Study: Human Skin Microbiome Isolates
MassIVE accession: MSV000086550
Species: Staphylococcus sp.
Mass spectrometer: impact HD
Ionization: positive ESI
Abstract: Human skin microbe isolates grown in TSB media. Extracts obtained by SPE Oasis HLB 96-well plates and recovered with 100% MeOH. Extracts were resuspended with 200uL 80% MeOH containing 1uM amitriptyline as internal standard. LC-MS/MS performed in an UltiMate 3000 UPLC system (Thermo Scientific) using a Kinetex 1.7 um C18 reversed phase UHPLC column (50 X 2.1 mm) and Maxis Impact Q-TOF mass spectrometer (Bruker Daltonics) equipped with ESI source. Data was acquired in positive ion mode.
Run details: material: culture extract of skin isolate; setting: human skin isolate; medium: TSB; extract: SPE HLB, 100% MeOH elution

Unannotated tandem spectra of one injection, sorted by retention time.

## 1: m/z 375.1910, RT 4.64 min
{"peaks": [[154.9926, 6], [179.0315, 10], [195.0642, 5], [211.0603, 19], [287.0965, 4], [302.1220, 8], [319.1250, 13], [343.1632, 74], [344.1658, 19], [345.1629, 4], [358.1873, 100], [359.1910, 29], [360.1889, 7], [375.1905, 93]]}

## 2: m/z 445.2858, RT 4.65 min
{"peaks": [[72.0460, 18], [132.0765, 5], [186.1288, 100], [187.1325, 11], [214.1250, 16], [215.1289, 3], [369.1866, 5]]}

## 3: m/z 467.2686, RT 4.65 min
{"peaks": [[70.0288, 4], [85.0700, 4], [107.0577, 4], [109.0722, 4], [120.0541, 6], [130.9776, 8], [141.0257, 3], [148.9877, 8], [155.0444, 5], [166.9554, 4], [167.0036, 3], [223.0294, 6], [236.1108, 4], [254.1214, 28], [255.1250, 5], [299.2460, 71], [300.2495, 6], [353.1983, 5], [354.1793, 100], [355.1843, 10], [465.2899, 4], [467.2673, 53]]}

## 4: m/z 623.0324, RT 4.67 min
{"peaks": [[125.9643, 4], [269.9235, 4], [289.9304, 7], [290.9148, 5], [291.9251, 4], [329.9498, 4], [331.9430, 12], [351.9512, 10], [353.9471, 5], [373.9568, 4], [391.9659, 4], [393.9623, 22], [395.9586, 4], [413.9703, 13], [415.9668, 12], [455.9830, 20], [457.9779, 6], [475.9888, 22], [477.9854, 38], [540.0041, 100], [541.0057, 9], [558.0159, 32], [559.0185, 4], [623.0317, 94]]}

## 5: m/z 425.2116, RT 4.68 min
{"peaks": [[130.9753, 11], [148.9879, 10], [166.9993, 3], [167.0374, 9], [185.0504, 30], [186.0571, 3], [195.0359, 6], [213.0477, 19], [214.0516, 4], [248.1039, 12], [266.1150, 100], [267.1171, 24], [280.1311, 11], [294.1123, 4]]}

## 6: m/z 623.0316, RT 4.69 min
{"peaks": [[125.9641, 4], [269.9233, 5], [289.9292, 8], [291.9255, 5], [331.9437, 12], [333.9405, 4], [351.9514, 10], [353.9468, 5], [373.9569, 5], [393.9629, 24], [395.9595, 5], [413.9705, 17], [415.9671, 15], [455.9824, 21], [457.9784, 7], [475.9889, 23], [477.9851, 37], [478.9866, 4], [540.0042, 100], [541.0054, 10], [558.0153, 32], [623.0320, 100]]}

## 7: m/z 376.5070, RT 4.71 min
{"peaks": [[86.0276, 44], [106.0201, 19], [116.9570, 6], [121.0721, 7], [130.9743, 23], [148.9871, 20], [153.0787, 26], [154.0629, 100], [155.0682, 12], [164.9616, 6], [166.9978, 8], [171.0897, 11], [172.0763, 34], [211.0585, 24], [223.0304, 12], [238.1413, 7], [239.1243, 19], [256.1487, 14], [257.1345, 8], [319.1230, 12], [323.1989, 9], [324.1778, 9], [342.1950, 7], [343.1647, 20], [358.1847, 73], [359.1875, 7], [374.2306, 8]]}

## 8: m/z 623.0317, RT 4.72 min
{"peaks": [[125.9649, 5], [269.9232, 4], [274.9193, 4], [287.9351, 4], [289.9306, 8], [290.9140, 6], [291.9284, 5], [329.9503, 4], [331.9432, 13], [333.9402, 4], [351.9509, 10], [352.9345, 4], [353.9460, 4], [373.9553, 5], [391.9669, 5], [393.9640, 24], [395.9603, 4], [413.9709, 15], [415.9670, 13], [455.9828, 22], [457.9788, 6], [475.9889, 22], [477.9846, 37], [478.9825, 5], [540.0034, 100], [541.0065, 8], [558.0151, 36], [623.0318, 94]]}

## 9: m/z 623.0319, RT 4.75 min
{"peaks": [[269.9230, 4], [287.9354, 5], [289.9303, 8], [290.9146, 5], [291.9270, 5], [329.9469, 4], [331.9438, 13], [333.9398, 4], [349.9563, 4], [351.9505, 8], [353.9472, 5], [373.9562, 4], [391.9693, 4], [393.9636, 24], [395.9594, 6], [413.9720, 14], [415.9659, 16], [455.9823, 22], [457.9780, 6], [475.9906, 26], [477.9857, 34], [478.9836, 4], [540.0040, 100], [541.0067, 10], [558.0153, 33], [623.0311, 95]]}

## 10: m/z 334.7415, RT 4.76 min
{"peaks": [[86.0280, 37], [95.0559, 4], [130.9735, 5], [148.9877, 5], [153.0778, 23], [154.0631, 100], [155.0663, 8], [171.0915, 18], [172.0755, 32], [189.1042, 5], [238.1369, 4], [239.1244, 23], [256.1491, 9], [257.1352, 15], [274.1606, 4], [324.1824, 4], [333.1912, 7]]}

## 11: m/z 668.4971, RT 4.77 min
{"peaks": [[86.0274, 31], [120.0533, 7], [127.0602, 6], [153.0798, 52], [154.0631, 95], [155.0623, 10], [171.0893, 37], [172.0745, 79], [173.0764, 17], [189.1030, 68], [190.1087, 10], [239.1217, 11], [256.1484, 27], [257.1346, 65], [258.1376, 11], [274.1620, 57], [275.1638, 7], [310.2623, 12], [323.1938, 7], [341.2079, 12], [342.1948, 19], [359.2185, 64], [360.2260, 14], [395.3194, 10], [408.2464, 8], [426.2649, 20], [427.2543, 10], [444.2765, 7], [480.3779, 15], [565.4332, 10], [650.4795, 19], [651.4893, 7], [665.4064, 9], [666.3737, 6], [666.4100, 6], [668.4946, 100]]}

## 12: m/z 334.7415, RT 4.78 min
{"peaks": [[86.0276, 56], [95.0556, 10], [130.9727, 9], [148.9872, 8], [153.0782, 31], [154.0634, 100], [155.0675, 11], [163.0116, 6], [171.0905, 18], [172.0732, 42], [239.1249, 21], [256.1515, 9], [257.1346, 17], [274.1632, 8], [315.1761, 7], [333.1271, 5], [333.1933, 15]]}

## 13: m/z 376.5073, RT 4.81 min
{"peaks": [[255.2168, 100], [256.2202, 14], [374.3177, 11]]}

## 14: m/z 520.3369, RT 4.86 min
{"peaks": [[86.0633, 5], [104.0773, 20], [124.9729, 8], [184.0524, 100], [185.0560, 6], [258.0948, 3], [502.3261, 4], [520.3348, 13]]}

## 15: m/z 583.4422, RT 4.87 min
{"peaks": [[70.0316, 7], [84.0486, 5], [86.0282, 31], [104.0405, 5], [110.0404, 6], [129.0761, 5], [153.0786, 49], [154.0634, 51], [155.0648, 5], [171.0892, 16], [172.0748, 100], [173.0791, 12], [174.0825, 5], [189.1036, 38], [211.1288, 7], [238.1393, 6], [239.1225, 11], [244.1163, 5], [256.1483, 15], [257.1360, 35], [258.1360, 5], [274.1620, 40], [275.1632, 5], [305.1252, 4], [310.2615, 8], [323.1979, 4], [341.2073, 13], [342.1946, 10], [343.1983, 4], [395.3180, 4], [437.1881, 7], [480.3739, 5], [558.0143, 15], [565.4258, 9], [566.4307, 6], [583.4432, 25]]}

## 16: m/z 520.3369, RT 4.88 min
{"peaks": [[86.0643, 6], [104.0773, 19], [124.9727, 7], [184.0527, 100], [185.0566, 8], [258.0955, 3], [337.2624, 5], [502.3213, 3], [520.3357, 14]]}

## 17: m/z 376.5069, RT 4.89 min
{"peaks": [[130.9746, 9], [148.9895, 10], [166.9993, 4], [223.0323, 7], [255.2168, 100], [256.2206, 19], [358.1842, 4], [374.3163, 9]]}

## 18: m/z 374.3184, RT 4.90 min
{"peaks": [[86.0637, 8], [98.9455, 6], [125.9634, 5], [130.9743, 33], [148.9886, 26], [156.0581, 7], [211.0596, 7], [223.0315, 10], [255.2169, 100], [256.2212, 25], [358.1891, 11], [359.1871, 7], [371.9552, 6]]}

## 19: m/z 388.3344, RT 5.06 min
{"peaks": [[148.9875, 3], [247.0308, 4], [255.2165, 14], [269.2334, 100], [270.2396, 16], [299.1524, 4], [388.3356, 4]]}

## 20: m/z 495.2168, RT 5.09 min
{"peaks": [[105.0039, 63], [106.0076, 4], [154.9933, 4], [171.0408, 4], [195.0641, 5], [211.0603, 17], [212.0655, 2], [318.1163, 2], [373.1794, 3], [374.1787, 3], [439.1510, 19], [440.1535, 5], [478.2165, 7], [493.2157, 2], [495.2164, 100]]}

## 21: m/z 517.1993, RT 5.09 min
{"peaks": [[104.0769, 1], [120.0536, 1], [155.0551, 1], [156.0527, 1], [183.1195, 1], [184.0535, 14], [279.1451, 1], [371.1574, 1], [514.3518, 1], [515.3001, 2], [515.3663, 3], [517.1993, 100]]}

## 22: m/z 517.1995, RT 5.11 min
{"peaks": [[86.0639, 1], [104.0799, 2], [129.0780, 1], [184.0531, 12], [226.9473, 1], [246.9651, 1], [333.0654, 1], [514.3541, 2], [515.3604, 4], [517.2006, 100]]}

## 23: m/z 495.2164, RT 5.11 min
{"peaks": [[105.0040, 53], [106.0076, 5], [154.9928, 3], [184.0581, 2], [195.0652, 2], [196.0697, 2], [211.0613, 15], [212.0622, 4], [283.2526, 2], [373.1703, 5], [419.1730, 2], [422.1470, 3], [439.1521, 9], [440.1492, 4], [478.2107, 6], [493.2377, 2], [493.2807, 2], [493.3228, 2], [495.2170, 100]]}

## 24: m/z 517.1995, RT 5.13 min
{"peaks": [[86.0642, 3], [104.0771, 4], [184.0545, 11], [283.2444, 2], [514.3466, 2], [515.3336, 4], [515.3647, 5], [517.1998, 100]]}

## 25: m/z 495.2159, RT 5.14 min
{"peaks": [[84.0489, 4], [105.0037, 75], [106.0069, 9], [136.0504, 4], [140.0426, 3], [171.0420, 4], [195.0650, 7], [196.0745, 3], [211.0583, 13], [318.1121, 4], [375.1845, 3], [439.1518, 23], [440.1600, 4], [478.2169, 9], [479.2133, 4], [493.3209, 7], [495.2165, 100]]}

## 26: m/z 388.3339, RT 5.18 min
{"peaks": [[70.0306, 5], [114.0631, 9], [132.0756, 83], [133.0787, 7], [148.9873, 4], [150.0881, 5], [283.2498, 100], [284.2531, 21], [285.2541, 6], [388.3357, 18]]}

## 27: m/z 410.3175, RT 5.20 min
{"peaks": [[107.0584, 4], [130.9745, 7], [132.0757, 90], [133.0787, 7], [410.3177, 100]]}

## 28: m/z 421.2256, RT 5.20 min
{"peaks": [[98.9444, 7], [112.9641, 6], [120.9393, 6], [130.9762, 48], [141.0617, 6], [146.9564, 65], [148.9878, 22], [167.0002, 17], [203.0249, 17], [205.0155, 7], [211.1255, 10], [221.0378, 34], [223.0306, 7], [228.9577, 6], [232.1171, 10], [250.1309, 7], [285.0946, 5], [321.1331, 84], [322.1370, 10], [327.2782, 5], [393.9662, 6], [415.9610, 5], [419.1732, 27], [419.2691, 9], [421.2269, 100]]}

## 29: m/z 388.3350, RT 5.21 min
{"peaks": [[88.0445, 10], [95.0531, 4], [114.0622, 12], [130.9742, 4], [132.0753, 73], [133.0804, 6], [148.9881, 4], [150.0880, 8], [283.2505, 100], [284.2544, 23], [388.3339, 18]]}

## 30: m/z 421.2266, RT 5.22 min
{"peaks": [[98.9457, 7], [112.9642, 17], [120.9439, 7], [130.9751, 55], [146.9575, 55], [148.9882, 34], [167.0008, 9], [187.0089, 9], [203.0248, 7], [221.0361, 13], [232.1181, 7], [297.9782, 8], [321.1324, 63], [322.1341, 8], [325.1923, 8], [351.9516, 7], [393.9563, 7], [419.1754, 34], [419.2654, 9], [421.2249, 100]]}
